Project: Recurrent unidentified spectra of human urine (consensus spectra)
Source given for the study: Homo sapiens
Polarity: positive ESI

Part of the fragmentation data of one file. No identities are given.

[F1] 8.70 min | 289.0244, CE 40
107.049:100 162.983:27 180.993:22 194.972:8 212.983:5 222.019:2

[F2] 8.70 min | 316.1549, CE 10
316.155:100 316.211:2

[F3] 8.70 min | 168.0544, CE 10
126.044:2 139.052:11 146.042:2 148.057:1 155.047:1 165.048:3 168.055:100

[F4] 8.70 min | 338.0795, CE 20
100.112:6 186.022:4 212.037:23 253.064:100 256.062:4 271.074:65 294.068:2 303.305:2 321.315:3

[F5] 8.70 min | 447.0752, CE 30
199.028:15 217.039:100 235.049:21 236.009:11 259.061:18 277.071:3 296.996:6

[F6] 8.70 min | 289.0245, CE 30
107.049:100 162.983:57 164.014:2 166.978:6 180.993:53 182.973:3 194.972:29 196.952:7 204.009:23 212.983:13 222.019:18 223.999:15 224.983:3

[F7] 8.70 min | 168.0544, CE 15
84.960:2 104.031:2 116.997:1 117.039:8 126.044:13 130.047:2 139.052:60 139.982:2 146.042:12 148.057:3 155.047:1 165.048:2 168.055:100

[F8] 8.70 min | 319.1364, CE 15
319.136:100

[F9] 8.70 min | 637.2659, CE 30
319.136:6 341.118:100

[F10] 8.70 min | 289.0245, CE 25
107.049:100 113.963:10 162.983:74 164.014:9 166.977:8 180.993:55 194.972:42 196.952:16 204.009:63 205.988:4 212.983:29 214.962:8 222.020:57 223.999:36 224.983:2 243.063:4 266.009:18

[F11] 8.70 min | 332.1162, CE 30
60.080:26 61.083:6 81.069:6 84.959:8 85.027:100 86.031:30 86.095:7 95.085:18 96.088:9 105.069:9 106.072:5 109.100:15 123.080:23 124.083:20 141.090:7 142.093:6 144.101:7 151.075:31 152.078:35 155.069:11 156.101:14 157.049:20 168.065:9 184.029:16 220.905:16 225.112:24 226.115:60 227.117:8 238.916:13 248.900:22 266.911:19 272.121:10 300.181:15 308.900:17 326.911:5 332.113:5

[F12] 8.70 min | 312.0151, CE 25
85.027:2 180.087:2 193.072:3 194.079:100 195.083:5 248.900:2

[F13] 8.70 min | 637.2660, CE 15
319.137:9 341.118:100

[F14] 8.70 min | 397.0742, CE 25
89.058:9 114.064:8 120.079:6 121.063:9 133.084:5 163.037:8 165.089:8 166.085:6 167.105:11 181.009:19 185.054:5 185.116:14 194.079:11 195.086:5 199.020:67 210.042:10 220.040:11 220.096:29 220.132:5 220.905:5 221.041:100 221.078:67 221.127:5 222.044:5 222.075:6 222.111:8 231.060:5 236.022:16 254.033:30 259.036:5 271.153:4 281.113:6 327.101:5 356.009:7 374.020:6 397.073:8

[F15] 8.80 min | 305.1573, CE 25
305.157:100

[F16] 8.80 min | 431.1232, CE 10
59.066:2 106.076:1 181.948:2 221.269:1 255.085:2 263.949:2 279.003:3 306.229:2 371.065:3 385.117:4 389.935:3 392.172:2 403.127:6 416.308:2 421.135:2 431.123:100

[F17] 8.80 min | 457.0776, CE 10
155.118:4 187.003:3 214.998:5 233.008:7 247.024:3 275.019:100 293.030:22 397.051:7 415.019:2 415.056:11 416.016:67 434.027:8 457.078:30

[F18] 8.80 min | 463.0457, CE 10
80.924:6 104.089:4 229.160:5 236.256:8 281.036:7 325.011:4 383.088:55 403.013:56 421.023:100 446.121:6 460.102:7 463.046:93

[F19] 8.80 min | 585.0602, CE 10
93.963:4 97.065:2 115.866:4 125.024:3 206.027:2 232.986:11 316.227:4 329.650:4 355.125:5 382.131:3 384.991:9 390.199:4 397.019:4 403.001:60 409.029:10 421.012:48 427.038:29 427.072:5 439.983:4 441.707:4 445.048:10 449.347:4 450.242:4 505.023:4 505.190:10 510.891:4 567.048:6 585.060:100

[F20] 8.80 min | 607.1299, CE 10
82.867:2 86.982:4 117.031:3 148.826:2 171.949:4 188.125:4 230.785:4 243.134:4 255.065:4 265.115:6 319.666:4 357.688:5 378.380:5 431.097:44 434.868:4 561.154:6 585.852:4 589.050:5 607.128:100

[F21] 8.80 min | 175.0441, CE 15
69.070:3 119.086:2 124.028:3 126.044:2 133.034:11 133.101:3 137.036:3 146.041:100 155.047:12 175.044:94

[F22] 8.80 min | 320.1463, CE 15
82.065:1 127.075:1 162.021:1 182.116:25 320.147:100

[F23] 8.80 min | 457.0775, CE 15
155.118:14 187.003:12 205.014:8 214.987:2 214.998:19 233.009:36 238.998:2 247.025:9 275.019:100 293.030:22 299.056:6 299.092:4 330.015:2 337.024:4 341.103:3 354.015:3 355.036:8 397.047:8 415.055:10 416.016:56 434.027:5 457.076:2

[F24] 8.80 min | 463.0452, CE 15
78.050:5 88.118:5 93.891:3 122.145:5 215.139:4 269.885:5 307.024:15 323.056:7 325.035:12 327.050:6 341.067:21 344.181:5 352.087:3 359.077:10 362.077:5 375.019:7 383.088:40 401.099:10 403.012:56 421.023:100 435.801:5 440.844:5 463.046:12

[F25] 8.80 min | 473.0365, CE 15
71.101:5 88.020:5 90.957:5 148.081:3 233.174:5 262.037:4 262.153:4 270.080:5 284.988:6 290.006:6 295.024:8 296.022:30 303.084:6 335.026:100 353.037:83 370.014:4 371.048:17 384.724:3 403.216:6 414.985:10 432.009:9 432.993:14 450.020:41

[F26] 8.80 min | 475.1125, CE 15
178.227:3 192.105:3 232.985:8 265.116:100 287.098:11 305.011:5 415.069:3

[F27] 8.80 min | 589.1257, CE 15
79.975:6 102.963:3 140.874:3 178.224:7 228.250:5 230.021:6 232.984:7 292.137:5 310.178:6 338.201:4 345.262:3 370.133:5 376.873:6 401.112:32 413.094:35 415.797:6 427.853:6 431.104:12 436.103:6 589.130:100

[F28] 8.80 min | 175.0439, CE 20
87.044:2 98.013:3 117.039:4 124.028:4 126.044:9 133.018:3 133.034:17 146.042:100 155.047:16 175.044:26

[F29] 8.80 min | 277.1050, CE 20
69.070:2 120.081:14 135.117:2 145.017:3 156.990:5 162.022:4 163.028:20 168.053:4 174.058:3 181.039:3 189.044:33 203.036:3 203.118:5 207.054:36 208.984:2 215.059:3 221.117:4 231.080:61 231.113:21 231.174:5 233.070:100 234.027:2 235.169:28 247.037:8 249.000:3 249.053:4 249.098:2 251.080:23 259.085:8 259.107:72 259.133:3 259.169:2 260.067:5 260.091:4 262.069:2 277.106:62

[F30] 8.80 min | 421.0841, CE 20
71.086:3 85.101:2 149.024:3 232.986:5 233.070:76 251.081:19 313.027:2 421.084:100

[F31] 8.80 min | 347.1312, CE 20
114.066:3 167.081:4 171.099:100 172.102:4 234.992:8 263.070:2 267.041:3 306.028:3 347.131:83

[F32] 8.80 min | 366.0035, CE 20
114.066:20 117.934:3 134.984:18 152.994:7 155.070:4 167.016:7 168.066:3 173.081:3 177.990:100 182.118:32 190.056:3 190.086:16 190.123:7 196.000:58 201.019:4 203.988:4 204.011:7 207.768:3 220.005:11 221.998:7 222.021:10 226.014:21 238.018:3 242.010:5 245.014:20 251.137:4 263.000:4 281.059:3 283.967:24 301.978:6 305.971:20 323.982:6 325.048:15 347.168:5

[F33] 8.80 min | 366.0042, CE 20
73.999:3 86.119:3 134.984:13 152.995:8 176.081:5 177.990:100 189.826:3 195.147:5 196.001:57 201.020:7 203.039:4 203.988:5 204.011:8 207.956:4 213.101:4 220.005:18 221.999:11 222.022:14 226.015:24 242.010:9 245.013:20 251.139:5 260.021:5 275.326:4 283.968:31 286.825:4 305.972:26 323.983:11 325.049:5 356.018:4

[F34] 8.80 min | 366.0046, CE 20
61.059:5 96.109:5 132.032:5 134.984:17 136.168:3 152.994:5 155.070:7 177.990:100 190.087:10 196.001:49 220.006:19 221.999:6 222.022:13 226.016:22 241.923:4 242.010:7 245.015:23 245.039:7 263.000:6 283.968:24 301.980:7 305.972:21 308.051:12 309.312:5 323.983:10 325.049:14 330.951:6

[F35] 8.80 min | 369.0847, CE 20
85.029:3 113.023:2 141.018:3 177.055:23 193.050:100 193.083:14 194.082:3 199.021:3 207.009:3 207.113:5 223.039:2 225.019:3 241.050:2 244.979:3 262.989:5 286.966:6 287.001:19 304.977:2 305.012:28 323.022:6 327.079:2 369.082:23

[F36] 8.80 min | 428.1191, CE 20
177.055:100 217.039:8 235.049:2 244.980:2 252.088:3 252.125:3

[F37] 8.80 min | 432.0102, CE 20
74.108:3 120.957:5 132.039:4 133.847:5 168.889:4 172.033:3 202.204:4 203.041:7 244.979:39 256.034:15 262.990:85 281.001:29 298.698:6 323.200:6 335.026:100 353.037:92 371.049:29 391.347:7 405.150:6 408.957:37 408.995:7 426.968:19

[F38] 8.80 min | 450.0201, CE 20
51.984:3 65.988:6 66.068:4 93.107:5 134.054:5 134.841:5 154.841:4 154.878:6 174.911:5 176.051:3 180.969:6 194.007:5 207.855:4 222.269:5 232.280:6 262.026:5 262.990:8 273.042:16 274.069:100 274.106:23 274.123:5 274.143:11 335.027:24 344.184:6 351.096:5 353.037:21 406.155:6 408.227:5 444.947:6

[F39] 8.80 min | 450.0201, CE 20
70.007:2 72.994:2 90.011:2 198.131:3 201.253:2 216.048:2 245.007:2 262.990:4 273.042:8 274.069:100 274.107:7 274.143:4 335.027:10 353.037:9 361.259:3 371.049:3 385.411:2 422.257:2

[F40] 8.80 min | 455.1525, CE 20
136.119:2 153.877:2 166.815:2 178.225:5 198.087:2 199.814:2 200.210:1 200.906:2 215.848:2 218.198:1 243.903:2 249.086:2 251.042:2 253.064:2 271.074:2 277.069:2 279.085:4 279.120:2 301.151:2 345.687:2 348.040:2 350.900:2 357.333:1 455.152:100
